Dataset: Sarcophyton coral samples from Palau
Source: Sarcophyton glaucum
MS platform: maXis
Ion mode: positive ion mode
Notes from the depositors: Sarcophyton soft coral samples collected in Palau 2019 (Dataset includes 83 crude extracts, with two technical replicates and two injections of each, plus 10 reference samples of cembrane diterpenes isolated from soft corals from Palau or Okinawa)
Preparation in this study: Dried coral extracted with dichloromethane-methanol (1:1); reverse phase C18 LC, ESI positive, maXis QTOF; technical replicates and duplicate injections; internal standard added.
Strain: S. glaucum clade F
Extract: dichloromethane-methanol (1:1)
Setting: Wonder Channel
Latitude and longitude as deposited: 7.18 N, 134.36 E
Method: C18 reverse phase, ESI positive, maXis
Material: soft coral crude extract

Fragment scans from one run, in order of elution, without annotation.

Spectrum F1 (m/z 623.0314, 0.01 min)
269.921 4
289.929 6
331.943 10
351.950 7
353.945 4
393.963 17
413.971 12
415.965 12
455.982 16
457.978 6
475.988 18
477.985 31
478.985 4
540.004 89
541.006 9
558.015 28
623.032 100

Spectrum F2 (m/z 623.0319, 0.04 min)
269.922 4
289.929 6
290.914 5
331.942 9
351.949 7
353.947 4
393.963 19
395.959 4
413.970 12
415.965 12
455.982 17
457.978 6
475.989 19
477.984 33
478.983 4
540.004 90
541.007 9
558.014 27
623.032 100

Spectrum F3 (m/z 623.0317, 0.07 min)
125.962 4
289.929 6
290.915 4
331.943 11
351.951 8
393.963 17
395.960 4
413.970 11
415.966 11
455.982 16
457.979 5
475.989 17
477.985 31
540.003 83
541.007 10
558.015 26
623.032 100

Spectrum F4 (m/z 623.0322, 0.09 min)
269.922 4
289.929 6
290.914 4
329.946 4
331.943 10
351.949 6
353.944 4
393.962 17
413.970 13
415.964 11
455.981 15
457.979 4
475.988 18
477.985 30
540.004 81
541.007 8
558.015 25
623.032 100

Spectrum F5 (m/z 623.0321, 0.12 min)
269.921 4
289.931 6
331.943 8
351.949 6
393.963 16
413.970 11
415.964 9
455.982 14
457.978 5
475.989 16
477.985 31
478.985 4
540.004 77
541.007 8
558.015 26
623.032 100

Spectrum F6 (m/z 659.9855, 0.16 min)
323.185 5
325.203 15
327.218 5
337.168 4
339.185 45
340.182 16
341.196 100
342.201 32
343.182 9
343.215 33
345.229 12
355.179 29
355.215 9
356.180 12
357.196 16
358.194 5
389.196 4
521.993 5
568.273 4
602.014 9
622.032 8

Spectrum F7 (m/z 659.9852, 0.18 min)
325.203 8
326.205 6
327.220 6
328.235 4
339.180 33
340.186 15
341.130 4
341.197 100
342.198 29
343.211 22
344.179 4
344.212 6
346.238 4
353.195 6
355.180 27
356.178 8
356.215 4
357.193 16
359.204 5
429.076 4
562.011 4
602.021 7
622.026 6

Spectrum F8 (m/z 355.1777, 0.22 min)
84.924 4
126.944 5
138.946 6
144.958 4
154.942 9
162.969 12
163.970 3
172.956 6
182.940 47
183.940 13
184.939 13
190.967 12
192.963 5
198.919 6
200.952 48
201.953 11
202.950 11
216.932 7
218.930 3
218.964 100
219.966 27
220.963 20
234.944 8
270.928 3
306.959 3
314.940 6
332.953 7
333.957 4

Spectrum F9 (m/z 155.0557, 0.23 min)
68.011 4
95.027 20
109.044 100
110.052 64
111.058 8
137.043 11
155.056 49

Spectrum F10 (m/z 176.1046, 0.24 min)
60.041 2
60.990 5
71.011 5
84.993 42
88.988 100
89.025 6
89.993 5
107.002 4
114.061 6
116.076 26
117.024 57
118.028 5
121.057 2
127.032 4
128.078 20
144.075 4
174.089 51
176.104 73

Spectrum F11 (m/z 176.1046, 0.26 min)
58.025 2
60.038 3
60.989 5
71.011 4
84.046 5
84.993 57
85.996 3
87.032 2
88.989 100
89.025 8
89.992 4
102.021 4
107.000 6
114.061 11
116.076 31
117.024 56
118.028 4
126.025 2
127.034 2
128.040 2
128.078 28
129.082 5
144.074 4
174.089 48
176.105 81

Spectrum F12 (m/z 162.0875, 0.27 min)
83.036 3
84.993 11
88.043 2
98.063 2
100.977 2
101.027 1
101.992 2
102.058 29
103.006 21
103.062 3
114.061 8
115.061 2
116.076 18
117.081 3
119.959 2
130.057 1
133.005 2
160.071 23
160.112 2
162.087 100

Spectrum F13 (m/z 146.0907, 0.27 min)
84.044 7
86.025 5
87.009 62
88.011 6
98.970 8
100.043 5
101.013 9
102.023 4
102.057 4
128.041 19
144.074 100
146.090 59

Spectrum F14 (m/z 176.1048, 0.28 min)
60.991 5
71.012 7
72.044 3
84.046 10
84.993 51
85.997 2
88.989 100
89.025 11
90.869 2
92.866 4
102.022 5
102.056 3
114.060 11
116.076 23
117.024 62
118.032 2
121.060 3
127.033 2
128.040 2
128.078 31
129.080 2
132.017 3
133.024 2
144.074 5
161.023 2
174.089 52
176.105 81

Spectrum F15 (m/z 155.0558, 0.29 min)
68.010 3
95.026 22
96.032 2
109.044 100
110.052 59
111.058 8
137.043 12
155.056 45

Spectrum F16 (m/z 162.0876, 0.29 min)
84.992 6
85.053 5
86.029 4
90.945 4
91.020 8
100.080 7
102.059 19
103.006 19
114.061 8
116.078 28
119.961 4
135.069 4
160.072 38
162.088 100

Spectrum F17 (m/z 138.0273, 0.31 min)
64.999 6
66.008 1
77.997 15
79.005 6
80.012 3
92.015 45
93.023 17
94.031 47
95.034 3
96.011 7
107.040 2
109.011 2
110.004 2
110.029 11
119.004 2
119.989 1
120.012 1
125.019 3
136.012 3
138.027 100

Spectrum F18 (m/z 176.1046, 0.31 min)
58.027 13
71.023 5
84.992 39
88.989 100
89.025 6
91.019 8
92.865 23
104.016 11
114.060 9
116.077 25
117.024 48
128.076 18
129.085 6
130.036 9
131.036 15
132.051 10
133.024 34
133.902 8
144.054 8
146.033 5
146.065 5
148.998 5
161.021 10
161.081 10
167.004 8
168.006 8
174.090 62
176.104 68

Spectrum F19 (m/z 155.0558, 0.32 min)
68.011 4
95.027 21
96.031 3
109.044 100
110.052 59
111.058 7
137.043 10
155.056 45

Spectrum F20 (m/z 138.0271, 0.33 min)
65.000 4
77.997 12
79.005 4
80.013 1
92.015 37
93.022 15
94.031 46
95.034 3
96.011 9
110.029 13
111.032 1
124.010 1
125.017 3
136.012 4
138.027 100

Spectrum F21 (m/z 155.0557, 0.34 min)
68.011 6
95.027 20
109.044 100
110.052 70
111.058 8
137.042 13
138.047 2
155.056 52

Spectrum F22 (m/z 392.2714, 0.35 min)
93.036 12
107.052 11
119.055 20
121.036 10
131.055 22
135.088 13
143.057 18
145.073 13
149.070 21
151.083 10
157.076 11
159.054 10
175.088 14
185.072 10
195.094 12
203.085 23
209.109 12
213.111 10
249.144 11
267.154 10
309.175 16
372.176 13
373.192 16
374.258 24
376.238 28
390.187 41
390.255 35
392.273 100

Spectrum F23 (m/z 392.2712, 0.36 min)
58.026 8
91.018 10
109.032 9
119.054 9
121.034 7
131.057 9
133.073 9
145.075 10
147.055 9
149.070 14
157.077 11
159.089 8
161.073 7
161.104 9
173.077 14
175.088 14
185.073 9
203.085 15
209.114 11
354.167 11
355.181 11
373.190 14
374.231 8
374.259 17
376.242 17
390.191 18
390.258 15
392.271 100

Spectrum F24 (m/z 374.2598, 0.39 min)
58.026 98
95.052 7
105.039 11
109.034 6
121.037 4
121.075 4
128.115 10
133.072 7
135.053 4
136.080 5
137.091 4
143.056 4
158.092 7
169.079 5
179.080 4
189.065 6
191.083 5
195.094 5
199.127 11
225.002 5
271.916 5
330.230 5
355.177 14
356.183 5
356.255 5
357.182 4
358.221 5
374.259 100

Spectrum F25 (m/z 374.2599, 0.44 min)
58.026 41
105.037 4
119.055 4
121.036 2
130.049 2
130.974 2
137.096 3
139.106 3
143.061 6
148.084 2
150.101 2
157.075 2
159.091 2
169.078 5
171.090 2
173.107 2
199.090 2
213.105 3
213.142 2
337.167 21
338.167 7
355.176 100
356.181 26
357.180 3
358.224 7
360.242 2
372.245 2
374.259 34

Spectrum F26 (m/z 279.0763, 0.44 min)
65.000 2
92.015 26
93.020 3
95.026 5
107.027 3
108.013 57
109.016 4
110.028 4
122.041 8
123.049 4
124.057 100
125.043 3
125.060 7
155.985 49
156.988 2
186.011 36
187.014 2
204.023 54
205.025 3
206.019 3
213.093 24
214.098 2
279.076 14

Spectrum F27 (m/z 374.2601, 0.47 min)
58.027 9
79.019 3
93.035 3
107.050 3
109.067 3
122.067 8
123.070 3
124.082 5
129.041 3
131.056 4
136.084 8
137.092 33
138.100 5
139.108 5
150.101 4
157.076 3
159.091 5
167.060 4
177.073 3
247.913 5
337.165 23
338.172 6
355.178 100
356.181 23
358.229 12
360.242 3
372.247 5
374.259 21

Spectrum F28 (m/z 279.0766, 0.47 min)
65.000 3
92.015 36
93.021 3
95.026 5
107.028 3
108.012 73
109.016 4
110.029 4
122.042 12
123.049 3
124.057 100
125.060 7
155.986 50
156.990 2
186.011 39
187.014 3
204.024 52
205.024 3
206.018 2
213.095 20
214.098 2
279.076 12

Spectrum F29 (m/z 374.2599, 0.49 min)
58.026 38
59.029 4
97.028 3
122.066 8
124.081 3
133.075 3
136.085 6
137.091 20
155.060 4
169.078 3
173.075 3
173.111 3
183.095 3
187.092 4
195.094 4
201.113 3
202.085 3
211.090 4
213.082 3
243.921 9
279.961 3
337.165 26
353.943 4
355.176 41
356.182 12
358.232 12
372.246 9
374.260 100

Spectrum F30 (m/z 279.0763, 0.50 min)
84.924 4
92.015 43
93.020 4
93.037 5
95.027 7
108.013 67
109.018 5
110.026 4
119.052 4
122.041 16
123.048 8
124.058 100
124.999 4
125.058 8
155.987 52
156.067 5
156.988 8
159.096 4
163.052 13
164.057 4
181.079 4
183.096 4
186.012 38
204.023 54
205.026 5
213.094 41
230.938 4
279.077 22

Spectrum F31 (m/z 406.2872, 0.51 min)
93.036 5
95.015 6
99.010 6
109.034 8
121.038 6
131.059 7
145.078 8
149.068 6
154.052 5
155.056 6
163.050 8
163.085 6
165.067 5
169.085 5
187.088 6
197.109 6
199.090 6
209.113 7
347.133 5
372.181 5
373.197 8
373.249 6
374.219 10
374.259 14
390.255 10
404.205 5
404.270 7
406.286 100

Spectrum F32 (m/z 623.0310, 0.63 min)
289.929 4
331.943 8
351.949 6
393.962 15
413.970 11
415.965 11
455.983 14
457.977 5
475.989 15
477.985 26
540.003 79
541.005 11
558.015 25
623.032 100

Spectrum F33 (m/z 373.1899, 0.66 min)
93.035 3
119.057 3
131.057 2
133.073 2
145.077 2
157.076 4
159.092 3
329.196 3
337.166 18
345.195 2
353.158 4
355.178 100
356.182 13
357.184 6
371.175 9
373.189 95

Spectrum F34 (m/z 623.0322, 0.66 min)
289.930 4
291.925 4
331.942 8
351.948 6
393.962 15
413.969 9
415.966 10
455.982 13
457.978 5
475.989 15
477.985 29
540.003 82
541.004 9
558.014 25
623.032 100

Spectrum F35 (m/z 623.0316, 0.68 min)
269.923 4
289.929 5
331.943 10
333.938 3
351.950 7
353.945 4
393.963 16
413.969 11
415.966 11
455.982 15
457.978 5
475.989 17
477.985 31
478.981 4
540.003 83
541.006 9
558.015 27
623.032 100

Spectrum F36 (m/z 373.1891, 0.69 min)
105.036 4
107.052 5
133.077 3
143.059 6
145.074 6
155.057 3
201.104 3
245.919 3
279.963 4
290.913 3
296.929 3
297.976 4
313.933 4
329.197 7
329.954 4
335.153 3
337.169 11
339.181 30
340.185 7
343.185 3
345.183 4
353.161 21
354.163 8
355.178 66
356.179 12
357.194 18
371.174 47
373.190 100

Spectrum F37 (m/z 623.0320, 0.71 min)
289.930 5
331.942 8
351.949 6
393.963 17
413.971 9
415.964 9
455.982 14
457.979 5
475.989 17
477.985 29
540.003 79
541.005 9
558.015 25
623.032 100

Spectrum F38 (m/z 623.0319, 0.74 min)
289.929 6
290.914 4
331.942 9
351.950 8
353.944 5
393.962 18
395.959 4
413.970 12
415.966 11
455.982 16
457.977 5
475.989 17
477.985 30
478.981 3
540.004 83
541.006 9
558.015 27
623.032 100

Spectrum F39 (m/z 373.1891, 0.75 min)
58.920 3
95.016 3
98.942 3
118.950 3
120.947 3
130.974 4
145.074 3
203.124 3
213.109 3
229.902 3
247.916 8
331.941 4
335.151 3
337.166 11
339.180 3
341.163 3
343.183 3
353.160 20
353.947 4
354.164 8
355.176 47
356.182 10
357.193 6
371.173 41
373.189 100

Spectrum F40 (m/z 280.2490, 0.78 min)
81.033 4
91.017 2
93.035 5
95.052 4
105.039 7
107.053 5
108.057 2
109.069 6
119.054 11
121.071 9
123.087 4
131.057 3
133.071 3
135.089 3
139.084 3
145.073 3
147.088 6
148.995 2
155.060 3
161.107 9
166.052 2
175.123 4
183.094 2
191.062 2
201.903 2
219.040 2
251.127 3
280.249 100

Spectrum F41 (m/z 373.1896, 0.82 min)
121.071 4
133.073 4
157.073 5
161.071 5
165.090 4
199.129 4
229.902 4
245.917 4
270.960 5
297.980 4
309.942 4
311.934 4
329.948 5
337.163 15
339.180 4
355.178 45
355.944 7
356.180 5
357.191 4
371.137 4
371.173 21
373.190 100

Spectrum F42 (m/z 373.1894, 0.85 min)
58.923 4
107.053 3
154.027 3
157.077 5
163.051 3
181.078 3
183.092 4
219.083 3
229.902 3
268.903 3
288.968 3
296.918 4
297.973 4
311.935 4
313.928 4
331.949 3
337.166 28
338.170 5
353.163 4
353.943 3
355.178 33
355.948 5
356.181 9
357.187 3
371.174 19
373.189 100

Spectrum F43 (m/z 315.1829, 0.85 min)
91.020 50
93.036 52
105.038 100
107.054 64
109.032 41
117.040 60
119.054 81
121.034 38
131.057 86
133.074 67
143.059 65
145.075 64
147.055 41
149.070 58
155.060 49
157.075 57
159.056 38
159.091 75
161.070 54
163.049 43
169.076 37
171.092 58
183.093 38
187.089 59
195.095 38
197.111 53
209.113 49
211.129 42

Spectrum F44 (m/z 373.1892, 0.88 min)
107.054 3
131.057 3
133.076 4
142.053 3
155.059 3
159.089 3
185.109 3
243.920 3
247.917 4
249.061 3
313.128 15
313.933 6
314.130 3
317.982 4
318.980 3
329.200 3
335.159 3
337.165 17
339.179 8
349.955 4
353.165 18
354.163 3
355.177 41
355.942 3
356.178 8
357.196 9
371.174 41
373.188 100

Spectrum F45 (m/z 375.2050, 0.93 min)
91.022 2
95.053 3
107.050 1
111.047 2
117.037 2
130.972 3
133.075 4
136.085 1
143.057 2
145.074 3
149.003 2
239.157 2
251.161 2
265.141 2
313.130 4
315.183 2
321.171 3
337.167 15
338.167 2
339.182 60
340.184 10
341.188 3
355.177 14
356.181 4
357.192 28
358.193 7
373.189 52
375.204 100

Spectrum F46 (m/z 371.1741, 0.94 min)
105.036 5
118.955 5
135.088 6
147.055 5
192.154 4
247.915 14
297.977 7
309.942 5
313.126 6
327.177 5
333.931 5
335.929 5
337.165 29
339.179 8
353.165 10
355.176 46
355.941 5
357.191 8
369.164 7
371.174 100

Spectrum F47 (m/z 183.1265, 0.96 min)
72.043 100
84.923 6
97.935 19
105.040 6
113.932 14
122.916 4
131.061 4
131.946 4
140.926 4
141.928 5
174.963 6
176.955 6

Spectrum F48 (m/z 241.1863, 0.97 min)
58.027 11
72.042 13
81.033 34
84.047 12
95.051 12
105.037 6
118.984 5
121.071 7
123.087 100
124.090 7
130.973 6
139.084 12
140.115 25
143.059 5
145.075 5
148.987 7
155.045 8
156.112 13
157.079 7
159.089 5
171.087 5
178.055 8
182.057 5
183.092 5
183.128 7
184.112 5
185.098 5
210.050 7

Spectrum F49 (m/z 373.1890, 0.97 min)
125.961 4
145.074 5
181.077 4
183.095 5
209.117 6
229.905 8
247.917 4
297.981 10
307.983 4
309.948 4
311.938 5
313.130 4
313.929 7
315.142 27
316.154 4
331.146 5
335.929 5
337.164 15
339.184 9
355.177 19
355.947 4
356.174 4
357.196 11
371.174 42
373.187 100

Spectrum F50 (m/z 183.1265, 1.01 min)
71.917 4
72.043 100
72.900 5
73.046 3
84.923 9
90.911 3
93.040 3
97.935 16
113.932 11
118.914 8
131.946 3
140.929 6
140.999 3
141.935 6
153.045 3
155.083 3
176.960 9

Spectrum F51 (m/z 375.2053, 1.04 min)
93.035 4
105.039 4
121.069 5
143.058 5
147.050 4
147.090 4
151.087 3
159.088 6
168.992 3
183.094 5
216.096 4
219.098 3
249.111 3
261.122 4
315.137 4
321.171 6
337.164 9
338.171 4
339.182 98
340.184 13
341.189 9
345.204 3
355.175 10
356.184 5
357.194 86
358.199 14
373.190 33
375.206 100
